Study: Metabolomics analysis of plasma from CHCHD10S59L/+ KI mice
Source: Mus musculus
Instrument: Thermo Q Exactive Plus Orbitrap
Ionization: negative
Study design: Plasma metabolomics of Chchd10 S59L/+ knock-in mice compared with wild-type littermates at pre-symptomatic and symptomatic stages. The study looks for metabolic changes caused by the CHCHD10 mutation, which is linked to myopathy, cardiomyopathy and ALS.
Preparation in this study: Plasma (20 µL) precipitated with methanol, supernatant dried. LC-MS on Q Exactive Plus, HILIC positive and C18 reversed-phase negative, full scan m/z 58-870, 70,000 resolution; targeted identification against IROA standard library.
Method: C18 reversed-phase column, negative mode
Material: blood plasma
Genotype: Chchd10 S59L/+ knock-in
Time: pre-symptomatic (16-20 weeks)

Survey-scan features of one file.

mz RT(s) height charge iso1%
173.092 55 1.7e6 1 10
203.799 55 1.2e6 - -
201.802 55 1.3e7 - -
209.833 56 1.5e6 - -
197.808 56 1.2e8 1 2
195.811 56 9.6e7 - -
160.841 56 7.4e6 - -
193.815 56 5.2e6 - -
207.836 56 4.4e6 - -
377.086 56 1.5e6 1 18
237.049 56 1.2e7 1 9
253.023 56 1.2e7 1 9
162.838 56 6.8e6 1 4
196.811 56 2.0e6 - -
310.982 56 1.4e6 - -
289.000 56 1.4e6 - -
339.933 56 1.3e6 - -
491.081 56 1.3e6 - -
215.067 56 2.1e8 1 9
469.099 56 3.9e6 1 20
453.125 56 3.3e6 1 20
431.142 56 3.0e6 1 19
321.966 56 2.3e6 1 10
171.077 56 1.9e6 1 10
216.064 56 1.3e6 - -
377.906 56 1.2e6 - -
335.027 57 5.1e6 1 9
314.993 57 4.9e6 1 13
567.075 57 1.3e6 - -
375.909 57 1.1e6 - -
313.045 57 1.7e7 1 9
233.078 57 1.0e7 1 8
351.001 57 3.7e6 1 8
232.902 57 2.5e6 - -
257.811 57 2.4e6 - -
448.978 57 1.8e6 - -
433.003 57 1.5e6 - -
223.831 57 1.4e6 - -
247.094 57 1.3e6 - -
330.880 57 1.1e6 - -
96.968 57 4.6e7 - -
203.067 57 2.2e7 1 9
132.945 57 7.2e6 - -
194.946 57 6.6e6 - -
78.958 57 6.1e6 - -
176.935 57 4.7e6 - -
154.927 57 3.1e6 - -
216.928 57 2.6e6 - -
196.894 57 2.4e6 - -
134.942 57 2.3e6 - -
221.834 57 2.2e6 - -
259.808 57 2.1e6 - -
170.901 57 2.0e6 - -
159.077 57 1.4e6 - -
209.030 57 1.2e6 - -
156.924 57 1.1e6 - -
165.040 57 1.1e6 - -
153.868 57 2.5e6 - -
137.891 57 2.2e6 - -
302.993 57 2.1e6 1 15
155.865 57 1.7e6 - -
178.843 58 1.1e6 - -
180.841 58 1.2e6 - -
108.901 59 3.9e6 - -
315.042 59 3.5e6 1 10
80.915 59 1.4e6 - -
261.073 59 1.7e7 1 11
239.760 60 4.7e6 1 3
205.839 60 4.5e6 - -
245.752 60 1.7e6 - -
209.808 60 1.1e6 - -
157.862 60 1.1e6 - -
241.758 60 8.8e6 1 3
78.918 60 1.4e6 - -
164.839 60 1.1e6 - -
162.842 60 1.1e6 - -
61.987 61 3.3e6 - -
329.040 61 6.8e6 1 11
172.842 61 2.4e6 - -
174.839 61 2.4e6 - -
115.002 61 1.5e6 - -
313.066 62 7.6e6 1 11
115.920 62 7.0e6 - -
124.990 62 1.5e6 - -
136.891 62 3.7e7 - -
347.004 62 1.6e6 - -
134.894 62 1.2e8 - -
133.013 62 2.8e7 1 4
135.894 62 1.3e7 1 6
132.899 62 6.1e6 - -
389.062 62 3.5e6 1 11
115.003 62 2.3e6 - -
209.030 62 1.2e6 - -
605.157 63 8.9e6 1 24
99.924 63 2.8e6 - -
165.040 63 1.9e6 - -
184.985 63 1.7e6 - -
621.131 63 6.3e6 1 22
639.095 63 2.2e6 - -
138.889 63 1.1e6 - -
173.008 63 1.4e6 - -
192.023 63 1.1e6 - -
290.948 63 1.4e6 - -
88.038 64 1.1e6 - -
159.113 64 1.9e6 - -
191.019 64 1.5e7 - -
291.216 64 2.4e6 - -
96.959 64 1.7e6 - -
89.023 65 2.6e6 - -
132.922 65 1.6e6 - -
116.927 65 3.8e6 - -
96.959 66 2.5e6 - -
477.077 66 4.0e6 1 18
417.083 66 2.3e6 - -
124.990 67 1.4e6 - -
96.959 67 3.0e6 - -
115.920 68 6.9e6 - -
391.009 68 2.5e7 - -
343.004 68 1.1e6 - -
290.953 69 2.1e6 - -
688.998 69 2.1e6 1 24
160.024 69 5.5e6 1 8
103.919 69 1.1e6 - -
152.001 69 2.9e6 - -
96.959 69 3.5e6 - -
203.103 70 1.5e6 - -
88.039 70 1.2e6 - -
444.093 71 2.7e6 - -
585.180 71 2.5e6 - -
403.067 72 1.7e6 - -
110.975 72 1.3e6 - -
291.084 73 1.7e9 1 11
115.919 73 4.8e6 - -
89.014 73 2.1e6 - -
273.073 73 5.0e6 1 17
91.027 73 3.5e6 - -
99.925 74 1.4e6 - -
583.175 74 4.2e7 1 25
247.094 74 5.4e6 - -
96.959 74 5.1e6 - -
243.968 74 3.2e6 - -
89.023 74 5.9e8 1 3
221.012 74 2.2e6 - -
88.039 74 1.3e6 - -
115.920 75 6.4e6 - -
187.041 75 1.9e6 - -
157.097 75 1.2e6 - -
96.959 76 7.1e6 - -
88.038 76 1.2e6 - -
391.046 76 1.2e6 - -
290.954 77 2.2e6 - -
132.922 78 1.6e6 - -
75.007 78 1.4e6 - -
174.040 78 1.2e6 - -
392.011 78 5.1e6 - -
147.029 78 2.1e6 - -
578.081 78 1.5e6 - -
389.051 78 2.6e7 1 12
460.116 78 2.4e6 - -
459.113 79 1.3e7 - -
167.020 79 9.6e6 1 5
634.091 79 1.1e6 - -
389.015 80 1.6e6 - -
637.090 81 4.2e6 - -
291.214 81 1.5e6 - -
191.019 82 1.5e8 - -
636.087 82 1.4e7 - -
111.008 82 1.3e7 1 5
115.920 82 9.1e6 - -
129.018 82 1.1e6 - -
87.007 83 5.0e6 - -
638.092 83 1.1e6 - -
342.000 85 7.7e6 - -
343.995 85 1.1e8 1 11
192.023 85 9.1e6 1 21
173.008 85 1.5e6 1 10
340.001 86 1.6e6 1 18
638.148 86 1.6e6 - -
661.097 86 1.1e6 1 34
346.056 87 1.9e6 1 14
180.066 87 4.0e6 1 11
688.998 88 2.9e6 1 32
112.984 88 2.0e6 - -
313.066 89 1.7e6 - -
115.920 90 9.6e6 - -
134.894 90 4.9e6 - -
233.078 90 4.4e6 - -
166.017 90 2.1e6 - -
136.891 90 1.7e6 - -
645.089 90 1.2e6 - -
144.923 91 1.3e6 - -
116.920 92 1.2e6 - -
356.993 92 2.8e6 - -
352.997 92 8.5e6 1 11
101.023 93 2.0e6 - -
145.013 94 4.6e6 - -
144.923 95 1.2e6 - -
96.968 95 1.1e6 - -
115.003 95 2.0e6 - -
229.047 95 1.3e6 1 12
353.011 96 1.4e6 1 17
128.034 96 9.4e6 1 5
117.928 97 1.8e6 - -
254.982 98 2.5e6 1 7
257.028 99 1.9e6 1 11
117.018 99 1.1e8 1 5
73.028 99 8.6e6 1 3
99.008 99 2.4e6 1 5
216.944 99 7.8e6 - -
287.958 100 4.5e6 1 8
277.861 100 3.3e6 - -
279.858 100 3.0e6 1 6
261.942 101 1.7e6 1 7
267.899 101 1.1e6 - -
370.008 101 1.1e6 - -
369.006 106 7.9e6 - -
285.990 106 2.3e6 - -
188.056 107 4.0e6 1 8
197.808 107 2.7e6 - -
195.810 107 2.2e6 - -
199.805 107 1.3e6 - -
243.062 111 1.6e7 1 11
289.068 111 3.3e6 1 12
279.039 111 2.4e6 1 11
341.030 112 1.2e6 1 13
103.039 115 1.4e7 1 4
247.963 115 2.6e6 1 7
227.905 115 1.9e6 - -
229.902 115 1.2e6 1 5
253.919 115 1.3e6 1 5
611.145 119 3.1e6 1 26
161.045 123 2.0e6 1 7
247.963 123 2.0e6 - -
73.028 123 1.2e6 - -
253.919 123 1.1e6 1 3
103.039 124 9.5e6 1 5
227.905 124 1.1e6 - -
68.994 131 1.7e6 - -
103.039 139 1.3e7 1 5
96.959 148 5.1e7 - -
98.955 148 2.6e6 - -
241.883 148 2.6e6 - -
131.034 176 4.8e6 1 6
164.071 202 1.0e7 1 10
308.995 202 1.1e6 1 8
170.833 205 1.7e6 1 6
207.931 253 3.0e6 - -
144.066 267 1.3e6 1 8
283.069 271 2.5e6 1 10
235.926 274 4.1e6 - -
241.083 308 1.5e6 1 12
287.089 308 1.2e6 1 12
203.082 316 1.7e7 1 12
271.071 316 2.4e6 1 11
348.006 316 1.1e6 1 13
249.063 317 1.3e6 1 10
194.045 320 3.4e6 1 9
301.057 323 1.1e6 1 14
168.835 325 1.2e6 - -
117.055 325 5.2e6 1 6
158.081 338 1.8e6 1 8
218.103 339 1.5e7 1 10
176.038 342 1.1e6 - -
202.108 346 2.4e6 1 9
144.066 349 2.2e6 1 8
343.995 353 7.2e6 1 12
291.084 353 3.0e6 - -
115.039 354 1.2e6 - -
200.092 355 1.6e6 1 11
137.023 357 6.9e6 1 7
181.050 362 5.9e6 1 9
208.061 371 1.1e6 1 13
145.050 377 6.0e6 - -
190.054 387 1.1e6 1 7
259.130 390 1.5e6 1 12
158.081 395 2.0e6 1 8
138.055 406 8.1e6 1 8
216.981 413 1.6e6 - -
121.028 414 6.0e6 1 8
293.115 417 2.0e6 1 16
158.081 421 3.9e6 1 8
178.050 427 1.8e6 - -
200.092 427 3.7e6 1 9
261.008 432 1.1e6 1 11
172.097 438 2.9e7 1 8
240.085 439 2.0e6 1 12
230.997 448 4.0e6 1 9
159.065 453 4.0e6 - -
144.923 459 1.0e6 - -
327.073 466 5.1e6 1 16
192.066 466 4.1e6 1 10
158.081 474 2.3e6 1 8
172.991 474 4.4e7 1 7
226.108 476 1.9e6 1 12
131.070 480 1.4e6 - -
287.162 483 1.7e6 1 13
280.144 485 2.0e6 - -
290.173 485 1.3e7 1 12
276.157 486 2.9e6 1 12
158.081 487 4.8e6 1 8
110.975 488 1.2e6 - -
213.005 488 3.0e6 1 9
212.002 490 3.4e7 - -
213.998 490 1.5e6 1 11
279.990 490 1.6e6 - -
216.124 493 1.2e6 1 13
293.118 497 8.0e6 1 11
172.097 502 1.2e6 1 10
192.066 511 5.7e6 1 10
208.061 512 1.3e6 1 11
172.097 513 6.5e6 1 9
221.947 513 2.0e6 - -
174.955 515 5.5e6 - -
115.920 516 1.3e7 - -
231.077 518 2.1e6 1 18
222.090 518 3.9e6 1 12
187.110 518 2.4e6 - -
457.188 518 1.6e6 1 17
186.113 518 8.2e8 1 10
395.217 518 1.6e7 1 18
125.096 518 9.8e6 - -
373.235 518 9.5e6 1 21
204.066 518 3.7e6 1 15
244.072 518 3.1e6 1 10
134.894 518 1.4e6 - -
456.158 518 1.3e6 1 28
254.101 519 3.5e7 1 11
286.039 519 1.6e7 1 11
208.095 519 2.7e6 1 12
142.123 519 1.5e6 1 9
165.055 519 1.3e6 - -
322.089 519 2.9e6 1 11
463.205 519 2.8e6 1 29
316.072 519 1.5e6 - -
377.042 519 1.1e6 - -
305.013 519 1.1e6 - -
214.108 520 2.7e6 1 13
270.067 520 1.1e6 - -
331.037 521 1.2e6 - -
224.056 521 1.1e6 1 15
144.045 522 6.0e6 - -
235.926 523 2.2e6 1 6
221.947 525 2.2e6 - -
234.135 525 1.6e6 1 11
144.923 525 1.2e6 1 3
230.140 525 1.1e6 1 13
216.124 525 1.6e6 1 11
116.920 525 2.1e6 - -
207.931 525 1.2e6 1 4
172.097 526 2.0e6 1 9
145.050 526 1.2e6 - -
426.191 528 2.9e6 1 18
245.013 528 1.2e6 1 11
247.119 529 1.8e6 1 10
164.035 529 1.5e6 1 8
129.055 529 6.2e6 1 7
245.093 530 1.8e6 1 15
273.008 530 1.4e6 1 12
206.082 530 4.3e6 1 12
226.108 530 2.4e6 1 12
201.113 531 1.1e6 1 10
488.227 533 1.6e6 1 20
173.081 535 1.0e8 1 9
195.063 535 1.7e7 1 8
111.080 535 3.5e6 - -
257.035 535 1.8e6 1 10
359.126 535 1.1e6 1 19
369.154 535 1.4e6 1 18
263.052 535 2.4e6 1 11
242.140 535 1.6e6 1 17
172.097 536 1.1e6 - -
258.135 539 1.2e6 1 16
202.108 540 2.4e6 1 11
226.108 540 1.5e6 1 12
157.086 541 2.4e6 1 9
210.113 543 2.5e6 1 12
129.055 546 5.2e6 1 6
171.066 546 2.5e6 1 9
198.113 550 1.1e6 1 11
99.925 551 1.3e6 - -
371.219 551 1.3e6 1 19
236.093 552 2.7e6 1 13
283.167 552 1.5e6 1 16
228.124 553 1.1e6 1 13
241.108 561 5.3e6 1 13
214.145 562 1.2e6 1 12
167.034 562 1.2e6 - -
246.992 563 2.9e7 1 8
240.124 563 3.9e6 1 13
353.209 563 1.1e6 1 24
217.108 564 1.7e6 1 12
189.113 566 1.8e6 1 10
200.129 567 1.5e7 1 10
268.117 567 1.5e6 1 13
401.230 567 1.5e6 1 20
254.140 568 1.1e6 1 13
137.023 569 5.1e6 1 7
261.135 570 2.7e6 1 13
242.944 572 1.1e6 - -
238.072 573 1.3e6 - -
